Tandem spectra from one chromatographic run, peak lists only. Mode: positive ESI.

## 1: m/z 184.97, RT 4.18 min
mz & Relative % \\
58.15 & 36 \\
63.72 & 41 \\
83.61 & 36 \\
88.96 & 43 \\
89.46 & 38 \\
106.96 & 48 \\
107.97 & 46 \\
109.07 & 33 \\
114.54 & 39 \\
115.97 & 70 \\
116.00 & 44 \\
116.47 & 32 \\
120.96 & 33 \\
124.97 & 29 \\
125.48 & 45 \\
125.98 & 24 \\
133.98 & 85 \\
134.48 & 32 \\
134.94 & 29 \\
135.82 & 24 \\
140.97 & 32 \\
142.98 & 76 \\
156.97 & 100 \\
160.95 & 26 \\
162.45 & 38 \\
174.98 & 29 \\
179.71 & 26 \\
185.05 & 31 \\

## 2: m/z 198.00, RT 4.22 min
mz & Relative % \\
45.90 & 29 \\
62.52 & 25 \\
73.64 & 27 \\
97.99 & 20 \\
103.39 & 33 \\
106.99 & 18 \\
109.19 & 14 \\
116.98 & 17 \\
120.95 & 75 \\
122.95 & 56 \\
125.29 & 20 \\
131.97 & 22 \\
134.94 & 27 \\
138.95 & 56 \\
138.96 & 51 \\
139.96 & 29 \\
140.96 & 47 \\
144.45 & 21 \\
146.90 & 29 \\
150.95 & 16 \\
156.97 & 98 \\
157.95 & 27 \\
158.97 & 57 \\
168.97 & 29 \\
174.97 & 100 \\
176.98 & 43 \\
177.77 & 8 \\
186.95 & 29 \\

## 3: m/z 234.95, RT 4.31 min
mz & Relative % \\
80.21 & 43 \\
81.56 & 19 \\
126.59 & 38 \\
126.97 & 34 \\
132.91 & 19 \\
149.01 & 42 \\
152.97 & 65 \\
154.95 & 51 \\
155.93 & 54 \\
158.92 & 55 \\
160.91 & 36 \\
165.53 & 51 \\
165.89 & 26 \\
168.97 & 28 \\
172.90 & 34 \\
178.92 & 36 \\
191.95 & 30 \\
194.91 & 21 \\
198.48 & 44 \\
198.93 & 35 \\
200.92 & 37 \\
200.94 & 29 \\
212.93 & 32 \\
216.94 & 40 \\
223.44 & 56 \\
226.91 & 31 \\
230.93 & 31 \\
234.95 & 100 \\

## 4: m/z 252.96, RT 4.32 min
mz & Relative % \\
75.21 & 16 \\
86.38 & 17 \\
97.63 & 13 \\
99.05 & 24 \\
120.41 & 17 \\
122.94 & 17 \\
133.08 & 13 \\
135.70 & 16 \\
136.99 & 18 \\
140.91 & 14 \\
144.25 & 15 \\
151.14 & 13 \\
158.78 & 17 \\
177.40 & 17 \\
180.92 & 19 \\
195.92 & 16 \\
198.93 & 60 \\
199.93 & 46 \\
200.91 & 18 \\
201.93 & 14 \\
216.94 & 65 \\
224.43 & 16 \\
231.42 & 26 \\
234.95 & 100 \\
235.95 & 17 \\
236.95 & 17 \\
239.93 & 14 \\
252.96 & 36 \\

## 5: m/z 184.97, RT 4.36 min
mz & Relative % \\
56.10 & 16 \\
71.41 & 21 \\
74.36 & 22 \\
88.95 & 20 \\
89.45 & 26 \\
97.99 & 16 \\
106.97 & 42 \\
108.09 & 17 \\
109.96 & 26 \\
111.96 & 23 \\
115.97 & 18 \\
116.93 & 20 \\
116.96 & 20 \\
118.93 & 21 \\
120.92 & 18 \\
120.96 & 14 \\
124.98 & 29 \\
125.97 & 28 \\
132.19 & 23 \\
133.95 & 18 \\
133.98 & 100 \\
134.48 & 41 \\
138.97 & 29 \\
140.95 & 21 \\
142.99 & 25 \\
156.97 & 17 \\
159.97 & 22 \\
184.97 & 18 \\

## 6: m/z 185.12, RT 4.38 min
mz & Relative % \\
55.56 & 28 \\
62.95 & 40 \\
79.75 & 26 \\
97.96 & 70 \\
106.97 & 40 \\
115.97 & 27 \\
116.93 & 46 \\
120.94 & 50 \\
125.47 & 27 \\
126.96 & 62 \\
127.94 & 38 \\
128.96 & 36 \\
133.98 & 46 \\
134.94 & 58 \\
134.98 & 100 \\
136.48 & 34 \\
136.95 & 28 \\
137.97 & 31 \\
138.96 & 62 \\
142.98 & 54 \\
143.49 & 42 \\
154.47 & 37 \\
154.85 & 36 \\
154.96 & 33 \\
156.96 & 31 \\
158.97 & 28 \\
163.96 & 34 \\
178.92 & 30 \\

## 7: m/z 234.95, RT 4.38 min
mz & Relative % \\
55.00 & 22 \\
55.04 & 18 \\
78.08 & 17 \\
79.95 & 20 \\
82.96 & 18 \\
120.96 & 16 \\
121.73 & 19 \\
132.90 & 20 \\
134.94 & 22 \\
152.56 & 11 \\
165.93 & 14 \\
168.93 & 21 \\
175.93 & 25 \\
179.72 & 21 \\
180.94 & 16 \\
183.91 & 20 \\
184.97 & 21 \\
186.93 & 16 \\
191.94 & 25 \\
198.93 & 15 \\
198.94 & 18 \\
200.93 & 15 \\
208.91 & 21 \\
212.92 & 20 \\
216.94 & 17 \\
223.93 & 22 \\
234.95 & 100 \\
235.18 & 12 \\

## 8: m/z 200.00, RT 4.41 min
mz & Relative % \\
94.95 & 25 \\
98.00 & 25 \\
106.71 & 23 \\
106.99 & 38 \\
108.58 & 20 \\
116.93 & 24 \\
116.98 & 29 \\
120.94 & 35 \\
120.96 & 24 \\
121.96 & 25 \\
124.34 & 26 \\
138.96 & 47 \\
139.09 & 29 \\
140.96 & 100 \\
142.97 & 21 \\
145.22 & 30 \\
155.92 & 31 \\
156.96 & 40 \\
157.96 & 29 \\
158.97 & 56 \\
170.94 & 30 \\
174.97 & 20 \\
174.99 & 61 \\
175.01 & 27 \\
175.97 & 26 \\
176.98 & 55 \\
192.99 & 24 \\
198.01 & 31 \\

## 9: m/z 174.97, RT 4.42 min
mz & Relative % \\
65.34 & 25 \\
66.45 & 21 \\
84.64 & 21 \\
88.95 & 25 \\
96.94 & 19 \\
100.95 & 19 \\
104.31 & 23 \\
106.99 & 24 \\
111.96 & 23 \\
115.97 & 30 \\
116.93 & 21 \\
118.94 & 23 \\
120.95 & 22 \\
124.98 & 27 \\
125.98 & 31 \\
133.17 & 23 \\
133.98 & 35 \\
136.93 & 27 \\
136.98 & 30 \\
138.95 & 49 \\
139.95 & 20 \\
140.96 & 26 \\
143.48 & 25 \\
152.95 & 25 \\
156.96 & 100 \\
158.97 & 25 \\
159.96 & 26 \\
174.97 & 26 \\

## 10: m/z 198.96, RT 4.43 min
mz & Relative % \\
55.90 & 19 \\
92.81 & 20 \\
116.97 & 23 \\
120.93 & 23 \\
120.96 & 28 \\
122.95 & 45 \\
123.97 & 20 \\
128.95 & 18 \\
131.95 & 19 \\
134.94 & 24 \\
138.95 & 100 \\
139.95 & 26 \\
140.96 & 47 \\
142.31 & 28 \\
149.99 & 23 \\
150.91 & 22 \\
152.95 & 37 \\
155.08 & 27 \\
156.97 & 60 \\
158.97 & 67 \\
165.89 & 18 \\
170.46 & 19 \\
172.92 & 19 \\
174.97 & 59 \\
175.97 & 20 \\
176.98 & 74 \\
188.96 & 19 \\
194.99 & 21 \\

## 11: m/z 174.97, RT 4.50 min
mz & Relative % \\
92.90 & 44 \\
102.24 & 21 \\
108.02 & 41 \\
110.98 & 26 \\
113.18 & 32 \\
120.94 & 32 \\
120.96 & 29 \\
122.96 & 45 \\
124.99 & 42 \\
126.97 & 42 \\
132.96 & 30 \\
133.98 & 46 \\
134.95 & 35 \\
138.95 & 68 \\
138.97 & 22 \\
140.95 & 77 \\
142.98 & 30 \\
142.99 & 57 \\
143.39 & 22 \\
144.01 & 37 \\
152.95 & 36 \\
156.97 & 100 \\
157.97 & 25 \\
159.06 & 29 \\
163.96 & 41 \\
166.96 & 26 \\
167.00 & 38 \\
174.97 & 32 \\

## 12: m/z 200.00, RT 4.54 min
mz & Relative % \\
55.34 & 27 \\
60.55 & 31 \\
88.27 & 26 \\
91.72 & 34 \\
101.92 & 25 \\
104.95 & 27 \\
115.38 & 25 \\
121.03 & 31 \\
122.94 & 31 \\
123.94 & 25 \\
130.07 & 25 \\
133.89 & 25 \\
138.95 & 74 \\
138.96 & 68 \\
138.99 & 36 \\
140.96 & 100 \\
144.01 & 29 \\
155.22 & 27 \\
156.98 & 54 \\
158.97 & 49 \\
167.77 & 26 \\
172.96 & 30 \\
174.98 & 33 \\
175.98 & 28 \\
176.98 & 67 \\
178.99 & 31 \\
197.93 & 31 \\
200.12 & 29 \\

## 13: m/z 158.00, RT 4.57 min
mz & Relative % \\
67.83 & 48 \\
88.95 & 46 \\
93.27 & 9 \\
97.96 & 45 \\
98.46 & 36 \\
106.96 & 100 \\
115.97 & 42 \\
116.47 & 46 \\
118.93 & 26 \\
124.05 & 43 \\
132.98 & 30 \\
133.98 & 90 \\
134.94 & 34 \\
142.98 & 18 \\
154.96 & 42 \\

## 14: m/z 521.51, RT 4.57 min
mz & Relative % \\
168.98 & 80 \\
177.11 & 56 \\
188.98 & 95 \\
190.95 & 85 \\
198.95 & 76 \\
211.94 & 100 \\
216.95 & 58 \\
237.15 & 73 \\
237.92 & 75 \\
249.01 & 58 \\
311.45 & 93 \\
312.46 & 76 \\
320.48 & 73 \\
321.88 & 75 \\
330.59 & 69 \\
331.95 & 91 \\
332.39 & 98 \\
339.46 & 62 \\
376.83 & 64 \\
401.95 & 75 \\
404.48 & 78 \\
413.93 & 62 \\
466.82 & 71 \\
469.32 & 98 \\
473.95 & 64 \\
474.12 & 69 \\
488.52 & 73 \\
489.32 & 80 \\

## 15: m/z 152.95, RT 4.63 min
mz & Relative % \\
55.67 & 60 \\
69.81 & 51 \\
116.93 & 100 \\
134.48 & 54 \\
134.94 & 20 \\
135.04 & 38 \\
152.95 & 42 \\

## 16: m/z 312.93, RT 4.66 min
mz & Relative % \\
98.66 & 54 \\
136.93 & 31 \\
163.10 & 31 \\
166.02 & 30 \\
206.87 & 34 \\
207.88 & 39 \\
210.88 & 39 \\
215.94 & 50 \\
222.20 & 33 \\
228.89 & 37 \\
236.10 & 32 \\
242.90 & 50 \\
244.07 & 58 \\
245.87 & 40 \\
258.92 & 54 \\
259.02 & 42 \\
260.89 & 55 \\
269.91 & 45 \\
273.88 & 50 \\
276.90 & 100 \\
277.90 & 45 \\
278.93 & 55 \\
286.90 & 43 \\
289.27 & 49 \\
290.89 & 52 \\
294.91 & 80 \\
295.90 & 51 \\
312.91 & 57 \\

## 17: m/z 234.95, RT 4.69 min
mz & Relative % \\
64.72 & 49 \\
97.99 & 49 \\
106.96 & 41 \\
132.86 & 37 \\
137.99 & 37 \\
138.96 & 48 \\
150.92 & 48 \\
155.99 & 48 \\
156.95 & 32 \\
156.97 & 34 \\
158.93 & 47 \\
166.72 & 36 \\
168.93 & 47 \\
170.97 & 51 \\
179.96 & 68 \\
185.96 & 43 \\
191.76 & 40 \\
198.92 & 47 \\
198.93 & 100 \\
200.95 & 41 \\
208.46 & 57 \\
208.92 & 42 \\
216.94 & 39 \\
229.96 & 42 \\
230.92 & 51 \\
231.09 & 41 \\
234.93 & 29 \\
234.95 & 37 \\

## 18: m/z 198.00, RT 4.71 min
mz & Relative % \\
48.59 & 17 \\
55.42 & 18 \\
65.18 & 20 \\
100.99 & 17 \\
116.92 & 21 \\
116.95 & 18 \\
116.97 & 19 \\
120.95 & 65 \\
121.95 & 17 \\
122.95 & 50 \\
129.98 & 17 \\
134.94 & 21 \\
134.99 & 19 \\
138.96 & 100 \\
139.96 & 23 \\
140.96 & 67 \\
150.91 & 17 \\
150.96 & 22 \\
156.96 & 39 \\
158.86 & 19 \\
158.97 & 38 \\
159.01 & 18 \\
168.96 & 16 \\
174.72 & 24 \\
174.97 & 51 \\
175.96 & 33 \\
176.98 & 31 \\
194.99 & 20 \\

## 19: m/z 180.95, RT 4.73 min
mz & Relative % \\
63.72 & 36 \\
110.96 & 44 \\
115.97 & 50 \\
116.93 & 48 \\
118.95 & 44 \\
120.40 & 9 \\
120.97 & 43 \\
121.95 & 29 \\
126.94 & 44 \\
132.91 & 22 \\
134.94 & 100 \\
136.93 & 7 \\
152.94 & 54 \\
156.98 & 19 \\
161.98 & 46 \\
164.48 & 55 \\
174.93 & 36 \\
176.97 & 45 \\

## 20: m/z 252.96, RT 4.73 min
mz & Relative % \\
47.06 & 25 \\
58.98 & 35 \\
65.43 & 21 \\
81.10 & 21 \\
85.32 & 31 \\
92.58 & 19 \\
106.36 & 26 \\
130.93 & 22 \\
146.14 & 21 \\
158.93 & 22 \\
168.93 & 22 \\
180.92 & 25 \\
191.93 & 22 \\
192.61 & 25 \\
193.00 & 25 \\
196.95 & 20 \\
197.85 & 22 \\
198.92 & 56 \\
199.93 & 23 \\
209.51 & 28 \\
210.92 & 22 \\
216.94 & 42 \\
217.94 & 25 \\
218.94 & 24 \\
230.08 & 21 \\
232.01 & 23 \\
234.95 & 100 \\
235.94 & 27 \\

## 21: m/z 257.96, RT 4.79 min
mz & Relative % \\
45.47 & 29 \\
57.38 & 41 \\
75.85 & 27 \\
99.92 & 25 \\
132.96 & 31 \\
141.92 & 34 \\
142.93 & 29 \\
158.92 & 36 \\
178.92 & 26 \\
183.03 & 34 \\
185.01 & 29 \\
188.91 & 38 \\
195.92 & 21 \\
198.93 & 57 \\
199.91 & 25 \\
200.92 & 100 \\
213.94 & 36 \\
216.87 & 27 \\
216.93 & 33 \\
218.93 & 33 \\
220.92 & 31 \\
234.94 & 60 \\
235.94 & 23 \\
236.94 & 33 \\
236.99 & 28 \\
238.09 & 30 \\
240.43 & 34 \\
252.94 & 45 \\

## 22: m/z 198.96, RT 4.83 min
mz & Relative % \\
50.51 & 29 \\
51.05 & 16 \\
79.01 & 20 \\
110.89 & 27 \\
113.97 & 18 \\
120.95 & 19 \\
121.95 & 17 \\
122.95 & 20 \\
130.93 & 17 \\
135.94 & 16 \\
138.95 & 100 \\
139.91 & 21 \\
140.96 & 35 \\
140.98 & 19 \\
142.06 & 23 \\
145.98 & 18 \\
150.96 & 20 \\
156.96 & 32 \\
157.96 & 19 \\
158.97 & 18 \\
163.95 & 24 \\
167.06 & 15 \\
174.93 & 22 \\
174.97 & 58 \\
175.97 & 20 \\
176.98 & 37 \\
194.92 & 22 \\
198.93 & 17 \\

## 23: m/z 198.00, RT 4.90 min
mz & Relative % \\
58.80 & 18 \\
63.02 & 20 \\
63.95 & 24 \\
88.87 & 28 \\
95.73 & 19 \\
97.25 & 21 \\
110.41 & 26 \\
114.58 & 24 \\
116.98 & 22 \\
120.96 & 23 \\
121.94 & 19 \\
122.95 & 25 \\
132.93 & 22 \\
134.94 & 30 \\
138.95 & 47 \\
139.95 & 29 \\
139.97 & 19 \\
140.96 & 47 \\
146.94 & 29 \\
156.96 & 100 \\
158.97 & 30 \\
166.93 & 25 \\
168.97 & 43 \\
170.95 & 31 \\
174.97 & 88 \\
175.99 & 21 \\
176.98 & 46 \\
177.98 & 24 \\

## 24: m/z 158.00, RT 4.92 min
mz & Relative % \\
97.96 & 32 \\
99.48 & 21 \\
106.96 & 26 \\
115.97 & 31 \\
116.93 & 25 \\
117.97 & 32 \\
119.05 & 12 \\
124.98 & 100 \\
128.37 & 31 \\
128.93 & 32 \\
133.98 & 53 \\
134.94 & 46 \\
134.97 & 32 \\
136.95 & 32 \\
142.99 & 67 \\
143.10 & 9 \\
143.25 & 5 \\
144.48 & 23 \\
145.02 & 30 \\
147.01 & 24 \\

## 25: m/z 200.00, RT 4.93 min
mz & Relative % \\
49.50 & 27 \\
63.57 & 30 \\
74.84 & 22 \\
95.78 & 26 \\
98.74 & 32 \\
101.95 & 31 \\
116.93 & 28 \\
117.36 & 28 \\
120.95 & 35 \\
122.95 & 55 \\
122.96 & 27 \\
138.95 & 90 \\
139.95 & 54 \\
140.96 & 28 \\
141.96 & 29 \\
150.96 & 28 \\
150.98 & 31 \\
156.96 & 67 \\
158.97 & 100 \\
159.65 & 28 \\
163.97 & 23 \\
168.97 & 24 \\
171.09 & 28 \\
174.97 & 96 \\
176.94 & 23 \\
176.98 & 23 \\
186.94 & 24 \\
192.98 & 27 \\

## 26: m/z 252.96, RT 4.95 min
mz & Relative % \\
75.42 & 34 \\
78.86 & 20 \\
97.99 & 20 \\
98.01 & 35 \\
109.37 & 25 \\
119.04 & 38 \\
136.91 & 25 \\
140.98 & 27 \\
158.93 & 33 \\
167.93 & 45 \\
173.94 & 27 \\
187.91 & 22 \\
198.92 & 41 \\
199.92 & 28 \\
200.93 & 24 \\
201.93 & 32 \\
202.95 & 24 \\
210.91 & 28 \\
216.75 & 27 \\
216.93 & 34 \\
217.95 & 25 \\
218.93 & 28 \\
234.95 & 100 \\
235.94 & 25 \\
236.94 & 29 \\
249.94 & 21 \\
252.95 & 30 \\
253.01 & 25 \\

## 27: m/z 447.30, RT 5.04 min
mz & Relative % \\
77.24 & 12 \\
120.89 & 18 \\
135.46 & 18 \\
167.76 & 15 \\
191.88 & 19 \\
202.75 & 23 \\
217.12 & 19 \\
220.43 & 13 \\
232.04 & 23 \\
284.94 & 19 \\
292.86 & 24 \\
296.20 & 29 \\
304.90 & 9 \\
328.93 & 25 \\
340.16 & 24 \\
350.87 & 25 \\
352.87 & 17 \\
353.39 & 30 \\
360.19 & 25 \\
379.90 & 7 \\
381.35 & 30 \\
416.85 & 18 \\
418.94 & 22 \\
428.83 & 19 \\
432.01 & 13 \\
445.14 & 7 \\
447.29 & 100 \\

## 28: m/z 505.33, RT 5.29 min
mz & Relative % \\
74.04 & 20 \\
157.01 & 32 \\
167.99 & 26 \\
174.20 & 16 \\
189.05 & 26 \\
197.45 & 20 \\
215.95 & 24 \\
223.09 & 21 \\
233.09 & 28 \\
294.38 & 26 \\
340.94 & 20 \\
357.85 & 25 \\
379.47 & 34 \\
386.10 & 26 \\
390.82 & 26 \\
391.38 & 22 \\
409.11 & 30 \\
431.27 & 18 \\
433.75 & 19 \\
436.82 & 29 \\
443.27 & 18 \\
451.59 & 19 \\
456.66 & 26 \\
462.79 & 25 \\
476.28 & 24 \\
477.30 & 23 \\
503.47 & 23 \\
505.33 & 100 \\

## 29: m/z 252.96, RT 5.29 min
mz & Relative % \\
60.16 & 12 \\
87.98 & 15 \\
105.04 & 30 \\
125.52 & 20 \\
149.77 & 11 \\
182.91 & 30 \\
183.44 & 38 \\
183.92 & 31 \\
192.73 & 20 \\
198.35 & 19 \\
198.92 & 100 \\
199.92 & 31 \\
200.93 & 61 \\
203.92 & 29 \\
208.92 & 19 \\
209.93 & 30 \\
213.41 & 27 \\
216.92 & 57 \\
217.94 & 30 \\
234.95 & 43 \\
234.98 & 30 \\
235.09 & 18 \\
235.94 & 36 \\
236.93 & 18 \\
248.76 & 17 \\
250.42 & 14 \\
250.86 & 15 \\
252.95 & 19 \\

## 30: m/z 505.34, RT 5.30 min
mz & Relative % \\
107.09 & 22 \\
131.71 & 25 \\
133.08 & 16 \\
153.13 & 15 \\
177.08 & 20 \\
215.12 & 15 \\
216.93 & 18 \\
230.25 & 19 \\
235.15 & 18 \\
259.14 & 16 \\
277.09 & 17 \\
279.12 & 17 \\
291.97 & 15 \\
298.16 & 23 \\
317.87 & 32 \\
329.89 & 23 \\
330.19 & 24 \\
334.88 & 21 \\
348.47 & 16 \\
359.18 & 19 \\
360.18 & 18 \\
369.05 & 18 \\
392.85 & 16 \\
397.35 & 24 \\
412.93 & 21 \\
417.73 & 20 \\
442.81 & 16 \\
505.33 & 100 \\

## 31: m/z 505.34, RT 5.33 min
mz & Relative % \\
60.58 & 35 \\
151.08 & 37 \\
177.11 & 24 \\
206.47 & 27 \\
219.77 & 27 \\
221.01 & 23 \\
263.63 & 26 \\
273.16 & 21 \\
319.15 & 31 \\
324.50 & 33 \\
343.81 & 25 \\
353.83 & 23 \\
370.83 & 22 \\
370.88 & 21 \\
374.83 & 20 \\
390.78 & 21 \\
396.82 & 24 \\
398.85 & 18 \\
402.96 & 21 \\
408.80 & 26 \\
413.21 & 31 \\
419.20 & 24 \\
432.88 & 27 \\
447.82 & 22 \\
465.22 & 22 \\
490.26 & 28 \\
500.29 & 26 \\
505.33 & 100 \\

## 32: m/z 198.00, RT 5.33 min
mz & Relative % \\
62.94 & 15 \\
63.35 & 17 \\
92.65 & 16 \\
116.94 & 18 \\
117.93 & 13 \\
120.96 & 16 \\
130.35 & 17 \\
130.88 & 13 \\
132.99 & 13 \\
134.16 & 28 \\
134.94 & 14 \\
138.95 & 74 \\
139.95 & 21 \\
140.56 & 17 \\
140.96 & 22 \\
142.93 & 17 \\
152.95 & 16 \\
156.96 & 52 \\
157.96 & 22 \\
158.97 & 37 \\
159.96 & 15 \\
167.04 & 14 \\
168.93 & 22 \\
168.97 & 15 \\
173.92 & 13 \\
174.97 & 100 \\
176.98 & 28 \\
192.99 & 20 \\

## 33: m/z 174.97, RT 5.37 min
mz & Relative % \\
91.98 & 30 \\
108.36 & 36 \\
111.66 & 50 \\
116.93 & 29 \\
117.76 & 58 \\
120.05 & 24 \\
120.19 & 37 \\
120.35 & 46 \\
122.03 & 37 \\
137.04 & 48 \\
138.97 & 35 \\
155.83 & 19 \\
156.96 & 50 \\
172.96 & 54 \\
174.97 & 100 \\
175.00 & 44 \\

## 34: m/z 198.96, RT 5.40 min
mz & Relative % \\
48.01 & 30 \\
61.29 & 25 \\
72.98 & 28 \\
76.64 & 32 \\
93.06 & 24 \\
104.76 & 28 \\
118.30 & 34 \\
120.95 & 28 \\
121.95 & 30 \\
122.95 & 29 \\
124.47 & 27 \\
136.95 & 43 \\
138.95 & 76 \\
139.95 & 23 \\
140.96 & 29 \\
149.20 & 33 \\
150.96 & 25 \\
156.97 & 72 \\
157.97 & 28 \\
158.95 & 28 \\
158.98 & 28 \\
160.39 & 32 \\
162.93 & 24 \\
167.95 & 26 \\
174.97 & 51 \\
175.98 & 32 \\
176.98 & 100 \\
184.98 & 25 \\

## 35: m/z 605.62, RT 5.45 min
mz & Relative % \\
102.06 & 67 \\
109.58 & 72 \\
111.07 & 75 \\
122.06 & 68 \\
122.94 & 73 \\
128.97 & 72 \\
141.74 & 72 \\
151.59 & 77 \\
168.43 & 87 \\
178.43 & 75 \\
194.03 & 72 \\
196.09 & 80 \\
202.14 & 81 \\
212.46 & 77 \\
315.51 & 91 \\
354.69 & 81 \\
364.86 & 79 \\
371.22 & 69 \\
398.23 & 72 \\
456.83 & 71 \\
485.29 & 72 \\
522.98 & 83 \\
529.32 & 71 \\
559.65 & 76 \\
595.35 & 100 \\
603.37 & 87 \\
603.99 & 69 \\
605.63 & 88 \\

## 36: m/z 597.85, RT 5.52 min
mz & Relative % \\
63.77 & 49 \\
73.86 & 49 \\
124.08 & 59 \\
129.07 & 95 \\
131.09 & 100 \\
133.09 & 54 \\
137.06 & 55 \\
150.54 & 50 \\
151.08 & 50 \\
164.09 & 64 \\
166.59 & 59 \\
172.60 & 51 \\
175.11 & 90 \\
209.77 & 49 \\
210.12 & 62 \\
223.12 & 53 \\
275.17 & 54 \\
383.22 & 61 \\
383.87 & 56 \\
387.71 & 57 \\
468.78 & 54 \\
490.83 & 51 \\
523.31 & 55 \\
553.34 & 53 \\
571.34 & 61 \\
595.33 & 54 \\
597.85 & 84 \\
598.11 & 51 \\

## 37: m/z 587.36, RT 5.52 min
mz & Relative % \\
133.09 & 100 \\
136.08 & 41 \\
168.09 & 50 \\
174.42 & 44 \\
175.11 & 44 \\
178.12 & 44 \\
199.10 & 40 \\
204.11 & 42 \\
217.09 & 50 \\
224.14 & 43 \\
228.46 & 51 \\
233.07 & 66 \\
254.14 & 44 \\
290.50 & 44 \\
313.17 & 50 \\
353.21 & 48 \\
368.12 & 54 \\
371.21 & 52 \\
399.21 & 43 \\
426.83 & 43 \\
448.25 & 45 \\
511.74 & 49 \\
535.56 & 43 \\
553.83 & 47 \\
554.56 & 48 \\
585.32 & 50 \\
587.10 & 44 \\
587.34 & 44 \\

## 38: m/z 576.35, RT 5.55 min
mz & Relative % \\
116.39 & 65 \\
117.06 & 81 \\
128.42 & 77 \\
131.06 & 65 \\
133.08 & 72 \\
144.08 & 84 \\
149.09 & 77 \\
177.11 & 64 \\
187.62 & 72 \\
208.45 & 83 \\
213.10 & 64 \\
217.10 & 73 \\
233.07 & 64 \\
246.13 & 76 \\
275.66 & 65 \\
326.91 & 76 \\
366.22 & 81 \\
393.20 & 69 \\
395.97 & 84 \\
462.75 & 68 \\
468.75 & 76 \\
473.79 & 72 \\
522.80 & 71 \\
565.05 & 100 \\
573.97 & 76 \\
574.33 & 77 \\
574.59 & 67 \\
576.34 & 76 \\

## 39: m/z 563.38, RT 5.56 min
mz & Relative % \\
133.08 & 35 \\
134.09 & 26 \\
138.10 & 36 \\
143.08 & 28 \\
153.10 & 35 \\
158.08 & 26 \\
165.09 & 34 \\
166.09 & 43 \\
196.77 & 27 \\
202.13 & 29 \\
229.15 & 27 \\
307.88 & 37 \\
343.79 & 35 \\
347.18 & 28 \\
347.71 & 34 \\
357.71 & 28 \\
398.23 & 27 \\
402.22 & 28 \\
404.89 & 27 \\
415.90 & 30 \\
429.58 & 27 \\
441.30 & 30 \\
466.19 & 28 \\
483.16 & 28 \\
483.28 & 32 \\
520.97 & 35 \\
536.49 & 27 \\
563.38 & 100 \\

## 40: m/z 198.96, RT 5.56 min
mz & Relative % \\
46.48 & 14 \\
56.63 & 16 \\
74.75 & 14 \\
96.94 & 15 \\
108.40 & 19 \\
117.60 & 19 \\
120.96 & 31 \\
121.95 & 20 \\
122.95 & 18 \\
125.00 & 14 \\
126.15 & 16 \\
132.91 & 13 \\
138.57 & 18 \\
138.95 & 100 \\
139.93 & 22 \\
139.95 & 18 \\
140.96 & 32 \\
152.96 & 12 \\
156.96 & 58 \\
158.97 & 14 \\
158.99 & 19 \\
167.69 & 20 \\
169.76 & 15 \\
173.72 & 16 \\
174.97 & 39 \\
175.97 & 19 \\
176.97 & 22 \\
197.12 & 17 \\

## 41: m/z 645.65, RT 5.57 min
mz & Relative % \\
109.07 & 41 \\
124.08 & 48 \\
136.08 & 39 \\
144.59 & 40 \\
145.11 & 35 \\
155.29 & 40 \\
168.12 & 36 \\
173.10 & 44 \\
177.11 & 83 \\
214.45 & 35 \\
294.48 & 40 \\
383.20 & 46 \\
431.24 & 36 \\
459.24 & 45 \\
477.79 & 36 \\
493.27 & 36 \\
536.55 & 36 \\
577.84 & 38 \\
585.01 & 41 \\
589.99 & 38 \\
612.61 & 40 \\
617.33 & 41 \\
626.76 & 43 \\
629.58 & 50 \\
641.57 & 43 \\
644.07 & 42 \\
645.37 & 73 \\
645.63 & 100 \\

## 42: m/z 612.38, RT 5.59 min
mz & Relative % \\
131.09 & 66 \\
133.09 & 100 \\
148.10 & 65 \\
158.07 & 55 \\
171.10 & 68 \\
172.10 & 53 \\
194.12 & 79 \\
249.80 & 64 \\
258.14 & 54 \\
275.18 & 53 \\
291.17 & 59 \\
321.16 & 63 \\
344.20 & 60 \\
347.18 & 66 \\
360.88 & 55 \\
464.51 & 77 \\
471.78 & 55 \\
480.27 & 53 \\
488.76 & 62 \\
499.79 & 55 \\
517.77 & 58 \\
535.63 & 55 \\
541.65 & 56 \\
542.65 & 56 \\
565.09 & 55 \\
585.73 & 73 \\
612.37 & 59 \\
612.61 & 99 \\

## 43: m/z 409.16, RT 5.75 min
mz & Relative % \\
67.77 & 10 \\
94.20 & 7 \\
102.48 & 7 \\
120.04 & 9 \\
122.94 & 6 \\
125.01 & 8 \\
170.06 & 8 \\
190.81 & 8 \\
245.07 & 9 \\
248.48 & 7 \\
270.91 & 8 \\
277.05 & 8 \\
280.86 & 7 \\
287.01 & 8 \\
289.10 & 11 \\
291.85 & 9 \\
299.87 & 12 \\
314.84 & 11 \\
314.88 & 8 \\
332.86 & 6 \\
350.86 & 7 \\
352.88 & 7 \\
356.34 & 7 \\
380.21 & 8 \\
386.88 & 7 \\
409.04 & 7 \\
409.16 & 100 \\
409.23 & 7 \\

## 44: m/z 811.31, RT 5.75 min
mz & Relative % \\
55.98 & 5 \\
82.50 & 5 \\
116.03 & 5 \\
135.17 & 7 \\
166.08 & 6 \\
182.12 & 7 \\
200.46 & 6 \\
217.12 & 6 \\
240.78 & 5 \\
280.46 & 5 \\
343.65 & 5 \\
374.97 & 5 \\
381.31 & 5 \\
409.16 & 6 \\
423.11 & 5 \\
424.46 & 6 \\
425.06 & 5 \\
425.14 & 100 \\
425.24 & 5 \\
425.44 & 5 \\
425.55 & 5 \\
425.59 & 6 \\
426.14 & 21 \\
427.13 & 18 \\
428.14 & 5 \\
628.77 & 6 \\
643.71 & 6 \\
684.28 & 5 \\

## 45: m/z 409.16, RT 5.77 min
mz & Relative % \\
98.97 & 9 \\
159.02 & 9 \\
183.39 & 7 \\
190.91 & 7 \\
192.31 & 9 \\
193.76 & 9 \\
213.03 & 8 \\
223.87 & 7 \\
225.06 & 7 \\
233.49 & 7 \\
234.98 & 7 \\
252.69 & 8 \\
270.43 & 11 \\
274.96 & 9 \\
289.11 & 8 \\
294.21 & 8 \\
310.93 & 8 \\
317.17 & 7 \\
321.14 & 8 \\
325.87 & 7 \\
327.89 & 10 \\
341.02 & 7 \\
360.40 & 11 \\
367.04 & 8 \\
371.17 & 7 \\
389.89 & 7 \\
409.09 & 11 \\
409.16 & 100 \\

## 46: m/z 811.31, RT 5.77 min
mz & Relative % \\
97.05 & 7 \\
109.08 & 9 \\
131.59 & 8 \\
175.12 & 8 \\
204.92 & 7 \\
208.04 & 8 \\
223.09 & 8 \\
298.67 & 7 \\
299.15 & 7 \\
328.32 & 8 \\
370.53 & 8 \\
378.65 & 8 \\
424.26 & 7 \\
425.14 & 100 \\
425.19 & 9 \\
426.14 & 37 \\
426.20 & 8 \\
427.14 & 18 \\
427.19 & 9 \\
428.13 & 7 \\
529.31 & 7 \\
536.92 & 9 \\
541.21 & 8 \\
593.36 & 8 \\
659.93 & 7 \\
666.96 & 6 \\
694.72 & 7 \\
805.97 & 7 \\

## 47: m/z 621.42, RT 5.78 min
mz & Relative % \\
124.08 & 24 \\
133.09 & 47 \\
147.92 & 20 \\
150.08 & 26 \\
153.10 & 21 \\
157.01 & 21 \\
168.43 & 28 \\
170.42 & 24 \\
253.15 & 26 \\
305.83 & 23 \\
338.19 & 23 \\
353.21 & 22 \\
409.16 & 86 \\
465.90 & 25 \\
467.92 & 24 \\
519.20 & 23 \\
529.76 & 25 \\
530.65 & 22 \\
570.04 & 29 \\
577.34 & 24 \\
585.85 & 30 \\
594.86 & 22 \\
602.37 & 22 \\
618.96 & 27 \\
619.18 & 28 \\
619.34 & 27 \\
619.65 & 32 \\
621.42 & 100 \\

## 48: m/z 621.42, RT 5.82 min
mz & Relative % \\
83.27 & 17 \\
105.06 & 16 \\
109.73 & 19 \\
148.12 & 21 \\
151.08 & 23 \\
153.60 & 19 \\
178.11 & 26 \\
201.11 & 23 \\
218.62 & 19 \\
254.13 & 20 \\
259.08 & 17 \\
266.10 & 17 \\
268.16 & 18 \\
344.35 & 19 \\
344.68 & 19 \\
370.54 & 24 \\
375.18 & 19 \\
375.83 & 18 \\
521.65 & 21 \\
543.34 & 24 \\
546.31 & 24 \\
598.39 & 18 \\
601.61 & 24 \\
619.48 & 21 \\
619.61 & 27 \\
619.90 & 26 \\
621.42 & 100 \\
621.50 & 18 \\

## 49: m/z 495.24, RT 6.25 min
mz & Relative % \\
123.11 & 23 \\
195.37 & 25 \\
231.03 & 23 \\
231.11 & 29 \\
241.92 & 20 \\
260.00 & 18 \\
276.17 & 16 \\
284.16 & 18 \\
333.16 & 25 \\
335.85 & 25 \\
338.86 & 17 \\
342.83 & 24 \\
368.84 & 17 \\
375.19 & 27 \\
375.80 & 16 \\
376.21 & 27 \\
382.30 & 22 \\
388.79 & 29 \\
389.26 & 15 \\
389.34 & 10 \\
425.80 & 27 \\
429.99 & 11 \\
439.20 & 15 \\
454.19 & 15 \\
466.29 & 23 \\
493.24 & 15 \\
495.23 & 100 \\
495.27 & 23 \\

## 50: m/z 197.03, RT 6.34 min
mz & Relative % \\
61.68 & 30 \\
74.40 & 14 \\
134.94 & 9 \\
135.55 & 28 \\
138.95 & 37 \\
139.95 & 22 \\
140.95 & 28 \\
150.95 & 23 \\
151.91 & 26 \\
152.96 & 24 \\
153.95 & 25 \\
156.96 & 100 \\
163.34 & 37 \\
174.97 & 62 \\
175.98 & 32 \\
176.98 & 29 \\
192.98 & 31 \\

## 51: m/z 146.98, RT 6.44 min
mz & Relative % \\
78.38 & 5 \\
103.64 & 40 \\
105.95 & 63 \\
130.96 & 46 \\
131.97 & 100 \\
133.08 & 14 \\
133.96 & 26 \\
134.08 & 50 \\

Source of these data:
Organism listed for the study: Actinomyces
Acquired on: maXis
Data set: ICBG Stuffs Upload
